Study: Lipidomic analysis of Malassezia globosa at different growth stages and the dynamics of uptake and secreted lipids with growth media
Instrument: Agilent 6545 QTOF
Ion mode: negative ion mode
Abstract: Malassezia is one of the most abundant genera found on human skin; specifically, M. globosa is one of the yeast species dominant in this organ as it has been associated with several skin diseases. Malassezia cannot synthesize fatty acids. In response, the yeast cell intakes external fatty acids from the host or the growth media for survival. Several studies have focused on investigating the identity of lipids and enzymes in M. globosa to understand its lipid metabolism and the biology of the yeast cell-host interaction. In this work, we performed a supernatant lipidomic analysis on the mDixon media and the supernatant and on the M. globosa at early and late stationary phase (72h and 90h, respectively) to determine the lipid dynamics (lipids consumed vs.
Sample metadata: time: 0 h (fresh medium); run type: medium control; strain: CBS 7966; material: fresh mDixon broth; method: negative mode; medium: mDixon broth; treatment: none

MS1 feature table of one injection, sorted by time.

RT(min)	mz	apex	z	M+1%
1.55	818.527	1.1e3	-	-
1.55	1345.790	1.0e3	1	71
1.55	528.310	9.6e2	-	-
1.55	134.037	2.9e3	-	-
1.55	749.521	2.3e3	1	46
1.55	775.484	2.3e3	1	60
1.55	297.154	2.3e3	-	-
1.55	421.228	2.0e3	1	44
1.55	309.174	1.7e3	-	-
1.55	747.505	1.5e3	-	-
1.55	733.437	1.5e3	1	48
1.55	233.155	1.3e3	-	-
1.55	571.139	1.2e3	-	-
1.55	353.201	1.2e3	-	-
1.55	521.275	1.2e3	-	-
1.55	377.041	1.2e3	-	-
1.55	381.233	1.1e3	-	-
1.55	576.290	9.9e2	-	-
1.55	147.008	9.7e2	-	-
1.56	355.231	1.3e3	-	-
1.56	121.029	1.2e3	-	-
1.57	521.295	1.0e3	-	-
1.58	596.117	1.1e3	-	-
1.58	109.041	1.8e3	-	-
1.59	106.041	1.2e3	-	-
1.59	146.965	1.1e3	-	-
1.60	130.041	1.1e3	-	-
1.60	387.256	1.8e3	-	-
1.61	495.298	1.0e3	-	-
1.62	155.874	1.3e3	-	-
1.63	447.313	2.7e3	1	42
1.63	337.240	9.8e2	-	-
1.63	223.798	1.6e3	-	-
1.64	114.936	1.1e3	-	-
1.65	249.022	1.2e3	-	-
1.65	202.019	1.2e3	-	-
1.66	449.328	2.3e3	-	-
1.66	203.017	1.3e3	-	-
1.67	390.274	1.4e3	-	-
1.67	450.331	1.4e3	-	-
1.68	221.800	1.0e3	-	-
1.69	172.830	2.2e3	-	-
1.69	167.836	1.9e3	-	-
1.71	982.990	2.5e3	-	-
1.71	220.027	1.3e3	-	-
1.73	377.271	1.2e3	-	-
1.74	125.900	2.7e3	-	-
1.75	356.282	1.0e3	-	-
1.75	419.282	1.5e3	1	45
1.76	465.287	2.6e3	1	40
1.76	433.279	1.3e3	-	-
1.76	175.022	1.2e3	-	-
1.79	434.292	1.0e3	-	-
1.80	285.209	2.1e3	1	28
1.81	309.208	1.1e3	-	-
1.81	132.013	2.1e3	-	-
1.81	168.836	2.0e3	-	-
1.83	105.017	9.7e2	-	-
1.83	449.329	1.7e3	-	-
1.84	174.828	1.0e3	-	-
1.85	116.025	1.6e3	-	-
1.85	482.302	1.4e3	-	-
1.85	104.997	1.1e3	-	-
1.86	478.304	1.4e3	-	-
1.86	337.207	2.2e3	-	-
1.86	434.298	2.0e3	-	-
1.86	551.288	1.9e3	-	-
1.86	353.201	1.8e3	-	-
1.86	578.302	1.5e3	-	-
1.86	275.170	1.4e3	-	-
1.86	551.303	1.2e3	-	-
1.86	781.565	1.2e3	1	47
1.86	1219.836	1.1e3	1	69
1.86	527.299	1.1e3	-	-
1.86	525.306	1.0e3	-	-
1.87	297.154	2.9e3	1	19
1.87	421.228	2.8e3	1	36
1.87	479.301	2.6e3	-	-
1.87	309.175	2.4e3	1	29
1.87	579.299	1.9e3	1	50
1.87	392.328	1.8e3	-	-
1.87	381.233	1.4e3	-	-
1.87	1183.859	1.3e3	1	97
1.87	808.579	1.3e3	-	-
1.87	454.282	1.3e3	-	-
1.87	498.288	1.2e3	-	-
1.87	529.306	1.2e3	-	-
1.87	821.535	1.2e3	1	55
1.87	717.479	1.2e3	1	59
1.87	303.201	1.1e3	-	-
1.87	703.464	1.1e3	-	-
1.87	826.588	1.0e3	-	-
1.88	139.007	2.3e3	-	-
1.88	480.305	2.2e3	-	-
1.88	309.208	2.0e3	1	30
1.88	305.105	1.5e3	-	-
1.88	252.074	1.1e3	-	-
1.88	550.294	1.7e3	-	-
1.88	459.275	1.4e3	1	42
1.88	321.211	1.2e3	-	-
1.88	266.152	1.1e3	-	-
1.88	397.228	9.9e2	-	-
1.89	471.271	1.4e3	-	-
1.89	812.576	1.4e3	-	-
1.89	294.216	9.7e2	-	-
1.89	510.308	1.5e3	-	-
1.89	157.016	1.3e3	-	-
1.90	343.250	2.2e3	-	-
1.90	275.202	9.7e2	-	-
1.90	177.017	1.1e3	-	-
1.91	509.295	1.1e3	-	-
1.91	314.243	1.1e3	-	-
1.93	107.025	1.6e3	-	-
1.94	221.800	1.2e3	-	-
1.95	202.019	1.3e3	-	-
1.98	169.834	1.5e3	-	-
1.98	155.874	1.1e3	-	-
1.99	343.286	1.6e3	-	-
1.99	309.208	2.0e3	-	-
2.00	381.233	1.9e3	-	-
2.00	397.228	1.4e3	-	-
2.00	449.245	1.2e3	-	-
2.00	341.234	1.0e3	-	-
2.00	491.211	2.0e3	-	-
2.00	321.211	2.0e3	1	35
2.00	850.573	1.7e3	-	-
2.00	852.572	1.6e3	-	-
2.00	1220.838	1.4e3	-	-
2.00	1629.096	1.0e3	-	-
2.01	807.568	2.9e3	-	-
2.01	732.499	2.7e3	1	39
2.01	1253.864	2.3e3	1	58
2.01	525.288	2.2e3	-	-
2.01	851.570	1.9e3	-	-
2.01	341.198	1.4e3	-	-
2.01	879.583	1.4e3	-	-
2.01	311.204	1.2e3	-	-
2.01	548.307	1.0e3	-	-
2.01	703.515	9.9e2	1	73
2.01	705.465	9.8e2	-	-
2.01	441.255	9.7e2	-	-
2.01	514.329	9.6e2	-	-
2.01	1209.856	1.4e3	-	-
2.01	847.501	1.3e3	-	-
2.01	531.299	1.0e3	-	-
2.02	504.301	2.6e3	-	-
2.02	553.298	2.3e3	-	-
2.02	1312.287	1.8e3	1	42
2.02	554.301	1.7e3	-	-
2.02	388.573	1.4e3	-	-
2.02	456.288	1.1e3	-	-
2.02	388.697	1.0e3	-	-
2.03	489.261	2.5e3	-	-
2.03	477.286	2.5e3	-	-
2.03	462.292	2.2e3	-	-
2.03	777.654	1.8e3	-	-
2.03	1214.822	1.7e3	-	-
2.03	777.724	1.4e3	-	-
2.03	778.677	1.3e3	-	-
2.03	1205.839	1.2e3	1	70
2.03	778.702	1.2e3	-	-
2.03	823.538	1.0e3	-	-
2.03	555.298	2.7e3	1	40
2.03	532.296	2.4e3	-	-
2.03	845.502	1.8e3	1	50
2.03	778.509	1.5e3	-	-
2.03	525.306	1.4e3	-	-
2.03	777.787	1.3e3	-	-
2.03	510.294	1.2e3	-	-
2.03	838.585	1.2e3	-	-
2.03	778.737	1.1e3	-	-
2.03	777.910	1.1e3	-	-
2.03	461.291	1.1e3	-	-
2.04	549.300	1.7e3	-	-
2.04	524.291	1.4e3	-	-
2.04	354.266	1.3e3	-	-
2.04	480.219	1.2e3	1	39
2.04	1210.859	1.1e3	1	54
2.04	826.591	2.8e3	-	-
2.04	498.290	2.4e3	1	51
2.04	459.274	2.4e3	-	-
2.04	482.302	2.2e3	-	-
2.04	831.560	2.0e3	1	49
2.04	788.595	1.9e3	-	-
2.04	1219.836	1.7e3	-	-
2.04	497.293	1.4e3	-	-
2.04	527.151	1.0e3	-	-
2.04	1227.864	1.0e3	-	-
2.04	485.283	1.0e3	1	45
2.05	440.301	2.7e3	-	-
2.05	511.292	2.3e3	-	-
2.05	1213.819	2.2e3	-	-
2.05	822.538	2.1e3	-	-
2.05	854.586	1.4e3	1	73
2.05	576.304	1.3e3	-	-
2.05	526.298	1.2e3	-	-
2.05	525.154	1.2e3	-	-
2.05	395.264	1.1e3	-	-
2.05	537.290	1.0e3	-	-
2.05	577.302	2.2e3	-	-
2.05	123.012	1.6e3	-	-
2.05	457.275	1.4e3	1	45
2.05	132.923	1.3e3	-	-
2.05	529.301	1.2e3	-	-
2.05	1245.832	1.2e3	-	-
2.05	317.212	1.1e3	-	-
2.05	1215.824	9.6e2	-	-
2.06	689.447	1.5e3	1	49
2.06	815.596	1.4e3	-	-
2.06	761.560	1.4e3	1	51
2.06	719.483	1.2e3	-	-
2.06	422.231	1.2e3	-	-
2.06	425.259	1.1e3	-	-
2.06	303.201	2.5e3	1	19
2.06	542.297	1.6e3	-	-
2.06	527.300	1.6e3	-	-
2.06	835.574	1.3e3	-	-
2.06	1252.865	1.2e3	-	-
2.06	849.568	1.1e3	-	-
2.06	881.584	1.1e3	-	-
2.06	381.248	1.1e3	-	-
2.07	478.304	2.5e3	-	-
2.07	298.157	1.3e3	-	-
2.07	880.582	1.1e3	-	-
2.07	314.243	1.1e3	-	-
2.07	1628.096	1.0e3	-	-
2.08	822.590	1.7e3	1	67
2.08	157.016	1.1e3	-	-
2.08	295.228	1.0e3	-	-
2.09	449.245	1.9e3	1	37
2.09	523.303	1.1e3	-	-
2.09	493.294	1.2e3	-	-
2.09	369.284	1.1e3	-	-
2.09	549.306	1.1e3	-	-
2.10	267.197	2.0e3	-	-
2.10	476.265	1.1e3	-	-
2.10	309.208	2.0e3	1	23
2.10	549.287	1.1e3	-	-
2.11	271.228	1.2e3	-	-
2.11	707.549	1.3e3	1	59
2.12	341.252	2.6e3	-	-
2.12	109.041	1.7e3	-	-
2.12	340.255	1.5e3	-	-
2.12	241.181	1.1e3	-	-
2.17	389.271	2.3e3	1	39
2.20	130.041	1.1e3	-	-
2.20	130.997	1.1e3	-	-
2.20	113.004	9.7e2	-	-
2.22	311.224	2.3e3	-	-
2.23	269.213	1.1e3	-	-
2.24	155.874	1.1e3	-	-
2.25	449.329	2.8e3	1	46
2.29	119.025	1.1e3	-	-
2.30	389.271	1.8e3	-	-
2.30	107.026	1.5e3	-	-
2.31	225.796	1.2e3	-	-
2.32	177.017	1.1e3	-	-
2.32	180.924	1.0e3	-	-
2.34	347.261	1.0e3	-	-
2.35	174.828	1.6e3	-	-
2.36	157.872	1.1e3	-	-
2.36	221.800	1.0e3	-	-
2.39	1055.872	1.1e3	-	-
2.41	155.874	1.2e3	-	-
2.43	243.198	2.1e3	1	27
2.44	296.232	2.9e3	1	26
2.47	417.266	1.6e3	-	-
2.47	293.213	1.5e3	-	-
2.49	334.241	1.5e3	-	-
2.50	223.798	1.5e3	-	-
2.52	339.236	2.1e3	-	-
2.53	116.026	1.5e3	-	-
2.55	463.345	1.6e3	-	-
2.55	343.251	1.1e3	-	-
2.55	174.025	9.9e2	-	-
2.56	171.831	1.6e3	-	-
2.56	299.223	1.5e3	-	-
2.56	132.013	2.0e3	-	-
2.57	419.282	2.8e3	-	-
2.57	169.834	2.0e3	-	-
2.57	157.872	1.7e3	-	-
2.57	114.936	1.1e3	-	-
2.61	293.178	9.7e2	-	-
2.62	125.900	2.4e3	-	-
2.66	167.837	1.8e3	-	-
2.66	255.234	1.2e3	-	-
2.67	175.003	9.6e2	-	-
2.69	299.224	1.6e3	-	-
2.70	360.256	1.7e3	-	-
2.71	298.242	1.8e3	-	-
2.71	969.007	1.2e3	-	-
2.71	271.229	1.2e3	-	-
2.71	296.232	2.0e3	-	-
2.71	955.972	1.9e3	-	-
2.71	298.239	1.4e3	-	-
2.71	182.988	1.1e3	-	-
2.72	297.244	1.7e3	-	-
2.72	177.017	1.0e3	-	-
2.72	251.202	2.7e3	1	23
2.73	277.219	1.2e3	-	-
2.77	174.827	1.7e3	-	-
2.77	1055.866	1.1e3	-	-
2.77	175.022	9.8e2	-	-
2.80	203.017	2.0e3	-	-
2.83	187.004	1.0e3	-	-
2.83	202.020	1.6e3	-	-
2.84	175.004	1.1e3	-	-
2.86	269.213	1.6e3	-	-
2.86	157.016	1.6e3	-	-
2.86	580.124	1.3e3	-	-
2.86	146.965	1.2e3	-	-
2.86	509.293	9.7e2	-	-
2.87	582.120	1.2e3	-	-
2.87	533.293	1.1e3	-	-
2.87	535.288	1.0e3	-	-
2.87	339.201	2.1e3	-	-
2.87	507.296	1.5e3	-	-
2.87	265.148	1.1e3	-	-
2.87	861.550	1.0e3	-	-
2.87	535.292	1.0e3	-	-
2.87	219.029	9.6e2	-	-
2.88	325.185	2.9e3	1	37
2.88	311.169	2.2e3	-	-
2.88	271.229	2.2e3	-	-
2.88	341.252	1.9e3	1	22
2.88	420.323	1.6e3	-	-
2.88	385.259	1.1e3	-	-
2.88	293.178	1.0e3	-	-
2.88	462.293	9.9e2	-	-
2.88	295.229	9.6e2	-	-
2.88	384.256	2.2e3	-	-
2.88	533.275	1.4e3	-	-
2.88	487.269	1.2e3	-	-
2.88	312.172	1.0e3	-	-
2.97	161.004	9.7e2	-	-
2.98	155.874	1.3e3	-	-
3.01	797.559	1.6e3	-	-
3.02	399.251	1.1e3	-	-
3.03	225.795	1.4e3	-	-
3.05	323.260	1.7e3	-	-
3.08	854.581	1.1e3	1	70
3.08	220.027	1.0e3	-	-
3.09	269.213	1.3e3	-	-
3.10	119.025	1.5e3	-	-
3.10	797.559	1.2e3	1	64
3.10	339.325	1.2e3	-	-
3.10	249.021	1.0e3	-	-
3.11	129.021	1.1e3	-	-
3.11	433.298	2.8e3	-	-
3.11	221.024	1.3e3	-	-
3.12	271.229	1.3e3	-	-
3.12	105.017	1.3e3	-	-
3.13	114.937	1.0e3	-	-
3.13	295.229	2.3e3	1	31
3.14	434.300	1.2e3	-	-
3.18	104.997	1.1e3	-	-
3.19	257.213	1.9e3	-	-
3.19	116.025	1.3e3	-	-
3.21	176.020	1.8e3	-	-
3.26	233.010	1.2e3	-	-
3.26	337.259	1.2e3	-	-
3.29	341.251	2.1e3	1	21
3.30	149.004	1.0e3	-	-
3.31	247.024	1.1e3	-	-
3.31	387.276	1.7e3	-	-
3.34	167.836	1.8e3	-	-
3.35	155.874	1.2e3	-	-
3.36	313.240	1.2e3	-	-
3.36	130.000	9.6e2	-	-
3.37	161.005	1.1e3	-	-
3.38	982.990	2.8e3	-	-
3.38	177.017	1.2e3	-	-
3.40	223.798	1.4e3	-	-
3.40	323.261	1.2e3	-	-
3.46	163.908	1.0e3	-	-
3.48	296.233	2.2e3	-	-
3.49	157.871	1.1e3	-	-
3.50	133.009	2.5e3	-	-
3.50	298.248	1.6e3	-	-
3.53	955.971	1.7e3	-	-
3.53	248.025	1.1e3	-	-
3.54	312.256	1.2e3	-	-
3.54	336.256	2.5e3	-	-
3.56	337.259	1.0e3	-	-
3.56	132.021	9.7e2	-	-
3.57	119.025	1.1e3	-	-
3.57	163.908	1.0e3	-	-
3.59	199.171	1.4e3	-	-
3.59	130.996	1.3e3	-	-
3.62	350.271	1.3e3	-	-
3.65	362.271	2.0e3	1	40
3.68	109.041	1.9e3	-	-
3.69	207.011	1.0e3	-	-
3.69	795.543	1.0e3	-	-
3.70	227.202	2.1e3	-	-
3.71	104.997	1.0e3	-	-
3.72	269.213	1.4e3	-	-
3.72	129.021	1.3e3	-	-
3.73	157.016	2.0e3	-	-
3.73	425.271	1.1e3	-	-
